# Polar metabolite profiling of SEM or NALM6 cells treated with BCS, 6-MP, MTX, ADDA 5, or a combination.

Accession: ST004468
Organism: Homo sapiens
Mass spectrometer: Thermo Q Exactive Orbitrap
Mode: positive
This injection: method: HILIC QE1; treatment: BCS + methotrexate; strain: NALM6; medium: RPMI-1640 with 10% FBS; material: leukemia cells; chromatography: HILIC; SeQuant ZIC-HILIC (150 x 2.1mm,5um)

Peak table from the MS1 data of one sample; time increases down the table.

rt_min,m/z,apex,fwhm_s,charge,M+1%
0.09,97.076,2.2e5,6,-,-
0.11,97.991,4.4e4,6,-,-
0.14,74.096,7.1e5,12,-,-
0.14,126.102,1.5e5,13,-,-
0.14,127.086,6.7e4,6,-,-
0.14,158.092,6.1e4,10,-,-
0.14,145.133,5.6e4,13,-,-
0.14,252.101,4.2e4,12,-,-
0.16,100.082,2.2e5,10,-,-
0.16,195.185,1.0e5,10,-,-
0.16,309.226,5.2e4,22,-,-
0.16,190.061,4.1e4,13,-,-
0.19,216.195,4.8e4,12,-,-
0.19,144.138,4.8e4,21,-,-
0.21,176.139,8.7e4,12,-,-
0.21,169.060,5.7e4,19,-,-
0.21,130.061,4.7e4,16,-,-
0.21,399.250,4.4e4,13,-,-
0.24,123.079,5.4e5,10,-,-
0.24,99.068,2.7e5,15,-,-
0.24,168.029,5.1e4,13,-,-
0.26,722.509,4.7e5,7,-,-
0.26,274.273,2.1e5,21,-,-
0.26,764.571,1.7e5,6,-,-
0.26,595.243,1.2e5,18,-,-
0.26,610.279,1.2e5,6,-,-
0.26,251.088,7.7e4,10,-,-
0.26,412.389,7.7e4,13,-,-
0.26,415.172,6.9e4,7,-,-
0.26,439.223,6.2e4,6,-,-
0.26,223.216,5.3e4,12,-,-
0.26,80.049,4.3e4,13,-,-
0.29,246.242,1.2e5,21,-,-
0.29,286.248,1.0e5,12,-,-
0.29,88.112,7.5e4,12,-,-
0.29,218.211,6.3e4,22,-,-
0.29,182.165,6.2e4,15,-,-
0.31,98.097,3.7e4,22,-,-
0.34,124.106,7.4e4,18,-,-
0.36,144.065,5.9e4,18,-,-
0.39,124.062,1.1e5,10,-,-
0.39,156.096,5.7e4,10,-,-
0.39,192.076,4.3e4,7,-,-
0.41,298.127,5.6e4,7,-,-
0.41,110.060,4.9e4,13,-,-
0.41,182.009,3.7e4,10,-,-
0.44,507.259,8.7e4,16,-,-
0.44,164.143,4.5e4,9,-,-
0.44,503.230,4.2e4,12,-,-
0.44,191.164,3.7e4,15,-,-
0.46,330.336,3.5e5,43,1,27
0.46,548.228,2.2e5,16,-,-
0.46,710.516,9.4e4,27,-,-
0.46,421.334,6.8e4,16,-,-
0.46,192.138,5.8e4,7,-,-
0.46,193.043,4.7e4,12,-,-
0.46,399.346,4.6e4,16,-,-
0.46,127.086,4.5e4,13,-,-
0.46,381.049,4.5e4,18,-,-
0.49,130.086,4.6e4,12,-,-
0.54,85.076,3.2e5,16,-,-
0.54,181.060,5.0e4,16,-,-
0.54,211.071,4.9e4,16,-,-
0.56,89.034,1.7e5,16,-,-
0.56,97.991,7.9e4,15,-,-
0.56,78.956,4.0e4,7,-,-
0.56,191.045,3.7e4,12,-,-
0.56,399.394,3.2e4,10,-,-
0.59,82.052,4.8e5,6,-,-
0.59,124.124,4.6e5,19,-,-
0.61,764.571,1.1e5,7,-,-
0.61,436.222,1.0e5,24,-,-
0.61,307.267,6.0e4,43,-,-
0.61,353.323,4.7e4,16,-,-
0.61,208.169,4.6e4,9,-,-
0.61,160.133,4.6e4,13,-,-
0.64,75.055,6.9e5,12,-,-
0.64,138.102,6.2e4,31,-,-
0.66,256.263,5.6e4,13,-,-
0.66,124.108,5.0e4,15,-,-
0.69,112.087,3.8e5,6,-,-
0.69,71.060,1.7e5,6,-,-
0.69,73.076,1.5e5,6,-,-
0.69,197.001,6.6e4,18,-,-
0.69,163.133,5.5e4,7,-,-
0.69,168.076,4.5e4,15,-,-
0.71,154.097,1.0e5,43,-,-
0.71,103.050,6.9e4,16,-,-
0.71,125.095,6.6e4,10,-,-
0.71,179.060,5.8e4,6,-,-
0.71,314.196,5.7e4,22,-,-
0.71,190.061,5.2e4,13,-,-
0.74,88.075,6.5e5,22,-,-
0.74,104.107,1.3e5,15,-,-
0.74,124.105,1.3e5,27,-,-
0.74,123.446,8.6e4,27,-,-
0.74,502.242,8.1e4,22,-,-
0.74,536.163,7.5e4,12,-,-
0.74,169.097,7.5e4,9,-,-
0.74,396.162,6.6e4,34,-,-
0.74,110.060,6.6e4,15,-,-
0.74,144.076,5.9e4,18,-,-
0.74,398.178,5.7e4,10,-,-
0.74,172.071,5.6e4,19,-,-
0.74,250.891,4.5e4,12,-,-
0.74,178.061,3.5e4,10,-,-
0.76,123.936,6.3e4,9,-,-
0.76,176.081,5.7e4,18,-,-
0.76,121.028,5.4e4,10,-,-
0.76,166.086,5.4e4,10,-,-
0.76,300.216,5.2e4,19,-,-
0.76,367.004,5.1e4,16,-,-
0.76,158.986,5.1e4,22,-,-
0.76,219.135,5.0e4,28,-,-
0.79,254.120,2.3e5,34,-,-
0.79,180.096,1.6e5,74,-,-
0.79,158.165,1.2e5,10,-,-
0.79,309.226,8.3e4,24,-,-
0.79,140.126,8.0e4,24,-,-
0.79,205.085,7.2e4,63,-,-
0.79,302.247,6.7e4,30,-,-
0.79,164.143,6.4e4,9,-,-
0.79,220.119,5.2e4,21,-,-
0.79,254.084,4.9e4,13,-,-
0.79,171.185,4.6e4,9,-,-
0.81,113.107,5.2e5,40,-,-
0.81,184.180,1.4e5,30,-,-
0.81,124.111,1.2e5,43,-,-
0.81,124.061,1.1e5,10,-,-
0.81,237.169,8.0e4,10,-,-
0.81,213.098,7.2e4,16,-,-
0.81,282.115,6.4e4,19,-,-
0.81,365.026,5.6e4,24,-,-
0.83,680.479,4.7e5,15,-,-
0.83,198.017,8.4e4,43,-,-
0.83,595.243,6.7e4,19,-,-
0.83,329.004,4.7e4,7,-,-
0.86,98.075,1.4e5,12,-,-
0.86,109.063,9.2e4,16,-,-
0.86,73.040,5.9e4,43,-,-
0.86,140.045,3.7e4,10,-,-
0.88,124.072,2.2e5,21,-,-
0.88,185.164,1.6e5,34,-,-
0.88,95.060,1.5e5,28,-,-
0.88,236.110,1.2e5,37,-,-
0.88,182.165,1.0e5,27,-,-
0.88,308.167,9.6e4,15,-,-
0.88,186.196,8.7e4,31,-,-
0.88,119.081,7.9e4,25,-,-
0.88,142.086,7.6e4,21,-,-
0.88,182.009,6.8e4,15,-,-
0.88,113.034,6.5e4,63,-,-
0.88,170.081,6.1e4,9,-,-
0.88,100.050,4.7e4,18,-,-
0.88,175.122,3.7e4,12,-,-
0.91,154.990,2.3e5,46,-,-
0.91,124.732,1.1e5,22,-,-
0.91,180.065,6.2e4,13,-,-
0.91,186.076,5.9e4,34,-,-
0.91,192.138,5.7e4,22,-,-
0.91,421.128,4.9e4,10,-,-
0.93,126.093,5.2e5,19,-,-
0.93,156.077,3.3e5,25,-,-
0.93,99.068,2.8e5,18,-,-
0.93,181.108,2.0e5,12,-,-
0.93,141.089,1.2e5,51,-,-
0.93,183.087,9.5e4,9,-,-
0.93,136.075,8.6e4,40,-,-
0.93,260.185,8.4e4,41,-,-
0.93,137.065,6.1e4,28,-,-
0.93,129.065,5.6e4,7,-,-
0.93,206.066,5.3e4,14,-,-
0.96,112.050,7.7e5,61,-,-
0.96,100.082,2.1e5,14,-,-
0.96,96.055,1.3e5,9,-,-
0.96,142.061,8.2e4,19,-,-
0.96,170.096,8.1e4,36,-,-
0.96,168.029,6.4e4,28,-,-
0.96,96.068,6.3e4,6,-,-
0.96,278.247,5.3e4,12,-,-
0.98,273.253,1.1e5,36,-,-
0.98,156.102,7.8e4,27,-,-
0.98,80.049,7.2e4,29,-,-
1.01,124.099,1.6e5,29,-,-
1.01,154.080,1.1e5,28,-,-
1.01,123.446,1.0e5,25,-,-
1.01,401.198,1.0e5,26,-,-
1.01,164.143,8.5e4,13,-,-
1.01,160.096,7.1e4,49,-,-
1.01,211.071,5.8e4,11,-,-
1.01,240.180,5.0e4,15,-,-
1.04,708.510,7.4e5,14,1,46
1.04,533.292,3.7e5,14,-,-
1.04,448.362,2.0e5,18,-,-
1.04,519.259,1.9e5,13,-,-
1.04,738.547,1.9e5,14,-,-
1.04,503.230,1.2e5,10,-,-
1.04,502.243,9.1e4,11,-,-
1.04,427.166,8.6e4,14,-,-
1.04,91.723,8.2e4,49,-,-
1.04,312.125,8.1e4,41,-,-
1.04,75.093,7.8e4,29,-,-
1.04,445.382,7.6e4,10,-,-
1.04,305.141,6.9e4,24,-,-
1.04,372.238,6.3e4,28,-,-
1.06,196.016,9.8e4,46,-,-
1.06,146.980,8.5e4,49,-,-
1.06,150.102,7.3e4,15,-,-
1.09,82.052,5.8e5,15,-,-
1.09,166.108,3.9e5,74,-,-
1.09,367.004,1.0e5,8,-,-
1.09,282.115,7.0e4,13,-,-
1.09,243.056,6.2e4,19,-,-
1.09,168.011,6.2e4,32,-,-
1.09,169.060,6.1e4,50,-,-
1.09,280.099,5.8e4,38,-,-
1.09,72.044,5.7e4,27,-,-
1.09,156.065,5.7e4,18,-,-
1.09,209.153,5.6e4,40,-,-
1.09,219.174,5.3e4,24,-,-
1.12,313.143,7.1e4,15,-,-
1.14,75.100,5.7e5,8,-,-
1.14,210.196,1.5e5,8,-,-
1.14,143.039,1.2e5,13,-,-
1.14,385.203,9.1e4,61,-,-
1.14,135.055,7.2e4,13,-,-
1.14,365.026,6.2e4,18,-,-
1.14,300.216,6.1e4,15,-,-
1.14,271.115,5.7e4,15,-,-
1.14,164.034,5.5e4,7,-,-
1.17,124.105,1.1e5,7,-,-
1.17,124.067,1.1e5,8,-,-
1.17,98.068,1.1e5,20,-,-
1.17,234.077,8.9e4,46,-,-
1.17,549.230,7.8e4,16,-,-
1.17,117.138,7.5e4,20,-,-
1.17,234.917,7.4e4,16,-,-
1.17,220.119,6.9e4,10,-,-
1.17,158.165,6.1e4,7,-,-
1.17,216.196,6.0e4,8,-,-
1.17,161.096,5.5e4,16,-,-
1.17,193.043,5.0e4,10,-,-
1.20,166.050,7.9e4,24,-,-
1.20,176.139,7.3e4,8,-,-
1.20,309.227,6.0e4,13,-,-
1.20,177.127,4.9e4,16,-,-
1.20,172.071,4.5e4,10,-,-
1.20,110.060,4.3e4,10,-,-
1.23,124.051,4.4e5,11,-,-
1.23,124.124,4.3e5,28,-,-
1.23,98.047,2.0e5,20,-,-
1.23,124.111,1.3e5,13,-,-
1.23,163.111,7.5e4,24,-,-
1.23,329.112,6.2e4,16,-,-
1.28,119.081,6.9e4,36,-,-
1.28,73.076,6.8e4,41,-,-
1.31,102.066,5.3e4,11,-,-
1.36,136.075,1.2e5,31,-,-
1.36,399.346,8.1e4,50,-,-
1.36,148.087,7.4e4,29,-,-
1.36,197.122,6.7e4,18,-,-
1.39,124.098,2.0e5,18,-,-
1.39,107.060,1.5e5,16,-,-
1.42,126.093,6.0e5,15,-,-
1.42,97.063,1.7e5,15,-,-
1.42,141.085,1.4e5,8,-,-
1.42,97.076,1.2e5,36,-,-
1.42,150.102,9.8e4,24,-,-
1.42,145.170,9.2e4,20,-,-
1.42,133.060,8.4e4,11,-,-
1.42,278.247,8.4e4,24,-,-
1.42,95.024,7.3e4,11,-,-
1.42,90.055,6.9e4,34,-,-
1.42,150.018,6.3e4,10,-,-
1.42,308.167,6.1e4,24,-,-
1.42,211.071,5.6e4,15,-,-
1.42,151.021,5.2e4,16,-,-
1.44,141.089,8.2e4,24,-,-
1.44,101.034,7.2e4,31,-,-
1.44,186.148,6.7e4,34,-,-
1.47,146.980,8.5e4,8,-,-
1.47,172.169,8.0e4,16,-,-
1.47,127.086,6.9e4,16,-,-
1.47,169.097,6.7e4,15,-,-
1.47,242.175,5.3e4,7,-,-
1.50,126.087,3.4e5,13,-,-
1.50,124.100,2.9e5,7,-,-
1.50,202.108,2.7e5,79,-,-
1.50,124.071,2.6e5,7,-,-
1.50,149.094,1.5e5,16,-,-
1.50,183.087,1.4e5,29,-,-
1.50,138.102,1.3e5,20,-,-
1.50,109.063,1.3e5,13,-,-
1.50,150.055,1.1e5,15,-,-
1.50,151.050,9.9e4,28,-,-
1.50,156.102,9.8e4,20,-,-
1.50,181.060,8.7e4,26,-,-
1.50,126.055,7.8e4,41,-,-
1.50,123.100,7.0e4,10,-,-
1.50,243.056,6.0e4,18,-,-
1.50,86.043,5.8e4,23,-,-
1.52,137.065,7.8e4,10,-,-
1.52,165.029,6.6e4,28,-,-
1.52,485.218,5.3e4,18,-,-
1.52,150.066,5.3e4,10,-,-
1.52,245.072,5.3e4,10,-,-
1.58,206.066,6.8e4,10,-,-
1.58,123.091,6.7e4,18,-,-
1.58,182.190,6.5e4,18,-,-
1.58,123.040,4.2e4,11,-,-
1.63,135.055,6.2e4,13,-,-
1.63,144.138,5.9e4,16,-,-
1.63,266.172,5.1e4,23,-,-
1.63,280.162,4.6e4,20,-,-
1.63,351.160,4.5e4,15,-,-
1.66,435.219,3.6e5,21,1,28
1.66,178.159,1.5e5,46,-,-
1.66,259.088,1.2e5,18,-,-
1.66,71.060,1.2e5,11,-,-
1.66,250.177,1.2e5,20,-,-
1.66,305.141,1.1e5,13,-,-
1.66,132.102,9.6e4,10,-,-
1.66,102.066,9.6e4,24,-,-
1.66,152.082,9.1e4,28,-,-
1.66,104.107,8.6e4,13,-,-
1.66,252.105,7.1e4,11,-,-
1.66,88.021,6.9e4,16,-,-
1.66,564.222,6.4e4,13,-,-
1.66,163.075,5.4e4,20,-,-
1.69,518.256,3.0e5,33,1,43
1.69,386.162,1.6e5,11,-,-
1.69,239.148,1.3e5,18,-,-
1.69,403.118,1.0e5,50,-,-
1.69,123.446,8.7e4,11,-,-
1.69,124.732,8.6e4,11,-,-
1.69,142.061,7.9e4,23,-,-
1.69,534.295,7.9e4,13,-,-
1.69,139.098,7.3e4,13,-,-
1.69,186.196,6.3e4,11,-,-
1.69,166.050,4.7e4,11,-,-
1.71,128.953,4.1e5,36,-,-
1.71,506.256,3.5e5,29,-,-
1.71,195.122,3.4e5,20,-,-
1.71,438.220,3.2e5,13,1,27
1.71,356.167,3.0e5,26,-,-
1.71,461.358,2.6e5,11,-,-
1.71,159.157,2.2e5,36,-,-
1.71,370.167,2.0e5,13,-,-
1.71,271.095,1.9e5,23,-,-
1.71,548.228,1.9e5,28,1,35
1.71,251.185,1.8e5,26,-,-
1.71,112.076,1.7e5,21,-,-
1.71,428.384,1.6e5,16,-,-
1.71,396.162,1.2e5,11,-,-
1.71,354.227,1.2e5,39,-,-
1.71,128.107,1.2e5,31,-,-
1.71,298.127,1.1e5,64,-,-
1.71,234.077,1.1e5,18,-,-
1.71,313.143,1.0e5,18,-,-
1.71,453.255,1.0e5,11,-,-
1.71,368.167,1.0e5,34,-,-
1.71,175.148,1.0e5,34,-,-
1.71,116.081,8.6e4,46,-,-
1.71,117.138,8.5e4,16,-,-
1.71,274.274,8.1e4,18,-,-
1.71,238.122,8.0e4,15,-,-
1.71,327.007,7.9e4,15,-,-
1.71,459.414,7.9e4,13,-,-
1.71,112.095,7.2e4,18,-,-
1.71,205.086,7.1e4,15,-,-
1.71,151.021,6.7e4,10,-,-
1.71,244.932,6.5e4,10,-,-
1.71,468.241,6.1e4,18,-,-
1.71,372.237,5.9e4,11,-,-
1.71,329.153,5.5e4,11,-,-
1.71,163.133,5.4e4,23,-,-
1.71,193.143,5.2e4,13,-,-
1.71,200.128,5.0e4,11,-,-
1.74,278.120,1.3e5,15,-,-
1.74,521.196,1.2e5,21,-,-
1.74,194.117,1.1e5,54,-,-
1.74,286.248,1.0e5,29,-,-
1.74,210.196,1.0e5,15,-,-
1.74,130.159,9.8e4,36,-,-
1.74,186.095,9.2e4,10,-,-
1.74,237.196,8.7e4,29,-,-
1.74,178.050,7.5e4,8,-,-
1.74,124.112,7.3e4,16,-,-
1.74,595.243,6.8e4,24,-,-
1.74,234.917,5.1e4,8,-,-
1.77,126.093,7.1e5,7,-,-
1.77,99.055,6.4e5,13,-,-
1.77,149.082,5.4e5,11,-,-
1.77,156.076,5.3e5,11,-,-
1.77,167.092,4.6e5,15,-,-
1.77,181.108,3.9e5,7,-,-
1.77,98.047,3.7e5,7,-,-
1.77,161.082,3.5e5,11,-,-
1.77,107.060,3.2e5,15,-,-
1.77,99.068,2.5e5,13,-,-
